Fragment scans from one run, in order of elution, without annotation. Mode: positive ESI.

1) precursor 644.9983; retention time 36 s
tall, > 40 %: 617.063	579.713	536.001	500.362	413.659	403.781	380.950	353.032	283.962	235.040	228.921. medium, 10–40 %: 509.116	373.956.

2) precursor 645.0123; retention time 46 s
tall, > 40 %: 645.016	533.484. medium, 10–40 %: 620.268	599.180	571.739	552.024	544.166	519.275	483.882	442.699	417.947.

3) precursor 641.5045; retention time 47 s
tall, > 40 %: 622.005	603.034	602.012	599.251	577.860	546.427	525.906	522.006	514.707	502.694	489.972	477.983	422.798	390.424	385.749	373.948	364.950	363.023	354.907	351.962	230.948	188.016.

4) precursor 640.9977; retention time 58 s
tall, > 40 %: 641.005	637.967	622.024	602.021	584.913	582.008	412.997	364.930	313.158	162.013	141.072. medium, 10–40 %: 623.183	607.908	597.917	534.811	527.887	442.881	416.010	413.770	400.943	392.822	334.916	276.974	221.071	198.952.

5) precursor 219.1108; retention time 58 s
tall, > 40 %: 217.105. medium, 10–40 %: 183.946	154.932	136.927	134.016	128.948.

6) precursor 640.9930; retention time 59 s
tall, > 40 %: 602.030	404.843. medium, 10–40 %: 603.012	595.843	582.018	579.219	578.714	543.784	541.995	524.769	520.002	483.280	473.743	455.987	373.220	365.989	359.003	349.065	337.186	328.980	311.002	290.931	258.248	229.920.

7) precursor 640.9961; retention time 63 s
tall, > 40 %: 640.999	602.031	508.563	414.726	340.371. medium, 10–40 %: 615.100	597.100	565.942	544.898	543.058	542.314	541.844	539.991	521.530	514.347	436.927	413.910	398.866	396.771	352.033	325.386	311.942	286.934	272.881	240.053.

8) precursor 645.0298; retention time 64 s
tall, > 40 %: 642.015	641.012	589.797	551.571	533.345	477.995	434.925	395.901	331.137	308.055. medium, 10–40 %: 602.027	583.863	538.952	517.990	385.756	358.895	268.938.

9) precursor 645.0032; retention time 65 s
tall, > 40 %: 645.011	641.498	636.648	623.865	609.776	560.859	520.827	519.190	517.996	489.452	446.838	443.169	424.802	417.120	384.988	384.888	350.205	322.934	278.986	271.127.

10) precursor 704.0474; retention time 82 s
tall, > 40 %: 644.006. medium, 10–40 %: 658.536	617.971	611.583	263.983	85.081. short, ≤ 10 %: 684.919	661.408	661.104	658.959	651.859	648.162	645.005	631.158	619.893	595.789	582.033	576.740	570.786	563.616	541.998	538.771	522.006	518.677	517.072	511.954	499.974	477.981	472.861.

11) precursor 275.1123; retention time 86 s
tall, > 40 %: 275.108. medium, 10–40 %: 271.955. short, ≤ 10 %: 263.936	259.123	258.840	257.973	246.995	234.060	230.948	212.917	212.902	182.075	163.018	157.094	150.981	137.137	93.069	84.959.

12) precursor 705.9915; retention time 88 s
tall, > 40 %: 644.011. medium, 10–40 %: 645.019	339.171	125.991. short, ≤ 10 %: 703.981	690.013	686.453	685.721	678.081	677.982	666.688	662.433	643.940	643.877	625.724	609.004	603.015	602.020	599.939	597.846	582.014	563.143	546.782	545.877	526.945	497.993	492.711	427.193	399.183	353.421	328.887	324.035	259.087	177.850	172.030	86.094.

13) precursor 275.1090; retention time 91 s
tall, > 40 %: 275.109. short, ≤ 10 %: 257.137	253.089	234.939	231.077	221.926	217.102	180.935	132.957	90.977.

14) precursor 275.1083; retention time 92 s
tall, > 40 %: 275.107. short, ≤ 10 %: 268.964	234.942	232.916	212.933	211.010	207.119	198.953	188.959	153.128	147.117	129.977.

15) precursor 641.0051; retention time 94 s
tall, > 40 %: 641.006. medium, 10–40 %: 639.117	637.972	627.187	602.030	597.139	592.810	567.085	562.382	559.949	558.897	538.339	532.038	531.851	526.786	472.053	453.915	452.915	397.711	325.302	277.075	270.984	255.108	242.998.

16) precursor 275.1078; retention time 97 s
tall, > 40 %: 275.108. medium, 10–40 %: 231.084. short, ≤ 10 %: 259.111	258.984	258.128	257.971	254.088	193.913	176.902	155.044.

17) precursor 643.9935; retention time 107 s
tall, > 40 %: 641.014	637.963	619.856	602.017	597.215	582.973	562.248	558.754	554.993	554.151	519.876	505.726	498.239	455.998	437.986	432.942	408.854	393.968	373.956	364.818	350.805	348.996	326.734	311.029	261.136	242.924	211.068	159.078	85.029. medium, 10–40 %: 555.730	533.230	517.988	488.788	351.799.

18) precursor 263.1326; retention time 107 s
tall, > 40 %: 261.130. medium, 10–40 %: 263.135. short, ≤ 10 %: 261.076	245.098	236.981	190.057	182.009	174.039	165.840	164.020	121.103	109.105.

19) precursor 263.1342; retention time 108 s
tall, > 40 %: 261.130. medium, 10–40 %: 263.135. short, ≤ 10 %: 261.249	261.090	261.057	260.935	260.271	259.081	237.824	200.033.

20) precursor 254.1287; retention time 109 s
tall, > 40 %: 239.151	133.084	89.059. medium, 10–40 %: 207.121	131.066	121.084	103.038. short, ≤ 10 %: 239.210	237.125	235.111	233.996	220.804	177.111	172.086	171.138	167.093	151.095	134.091	128.059	119.069	91.064	90.062.

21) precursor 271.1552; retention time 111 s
tall, > 40 %: 253.129. medium, 10–40 %: 235.117	207.120	133.084	121.084	103.039. short, ≤ 10 %: 256.091	254.135	251.011	249.088	246.862	240.157	239.138	237.122	226.013	219.112	219.031	208.126	191.090	174.910	171.133	151.093	147.064	131.070	119.073	104.040	89.056	87.045.

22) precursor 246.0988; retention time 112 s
tall, > 40 %: 232.032	229.062	205.870	188.917	179.023	166.052	137.958	124.088.

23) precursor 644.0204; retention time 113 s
tall, > 40 %: 644.018. medium, 10–40 %: 641.011. short, ≤ 10 %: 640.970	619.093	607.936	604.461	604.022	602.028	585.610	582.053	578.300	562.094	554.928	521.823	518.005	475.925	471.836	453.849	420.066	403.945	380.210	354.883	348.994	323.043	313.098	302.806	266.932	133.097	133.003.

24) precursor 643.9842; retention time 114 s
tall, > 40 %: 641.017	605.401	602.032	528.811	468.018	376.165	373.761. medium, 10–40 %: 641.714	641.482	637.965	602.327	585.013	582.099	558.919	546.191	542.920	522.780	517.516	516.665	515.046	470.868	465.150	448.795	444.875	431.936	405.028	358.889	350.000	311.978	299.930	164.994	83.020.

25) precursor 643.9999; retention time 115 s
tall, > 40 %: 640.991. medium, 10–40 %: 641.525	637.984	619.457	603.149	602.021	598.090	564.762	538.827	530.861	499.893	479.003	446.873	446.055	382.971	359.932	341.105	327.962	323.175	309.956	240.023	191.963	82.986.

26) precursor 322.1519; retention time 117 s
tall, > 40 %: 322.156	303.141. medium, 10–40 %: 304.144	277.103. short, ≤ 10 %: 320.109	305.138	294.007	291.041	282.864	255.022	234.879	217.844	215.087	210.079	197.996	196.071	176.890.

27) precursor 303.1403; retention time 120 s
tall, > 40 %: 303.143. short, ≤ 10 %: 301.211	278.884	266.883	255.020	239.117	227.876	226.908	218.999	214.951	183.031	161.048	135.114.

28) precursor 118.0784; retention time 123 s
tall, > 40 %: 112.954	110.974	91.051.

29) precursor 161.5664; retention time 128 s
tall, > 40 %: 126.043. medium, 10–40 %: 145.017	139.054	135.050	117.036	114.089	98.953. short, ≤ 10 %: 119.001	117.978	115.054.

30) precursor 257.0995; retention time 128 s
tall, > 40 %: 257.096. medium, 10–40 %: 201.098	200.920	178.951	95.083. short, ≤ 10 %: 255.108	250.941	229.857	228.012	196.094	190.939	187.168	178.994	174.916.

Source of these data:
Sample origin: Homo sapiens
Acquired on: maXis impact HD
Material: stool (fecal swab)
Extract: 90% ethanol-water
Method: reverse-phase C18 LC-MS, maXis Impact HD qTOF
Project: American Gut Phase 1 - Metabolomics
Repository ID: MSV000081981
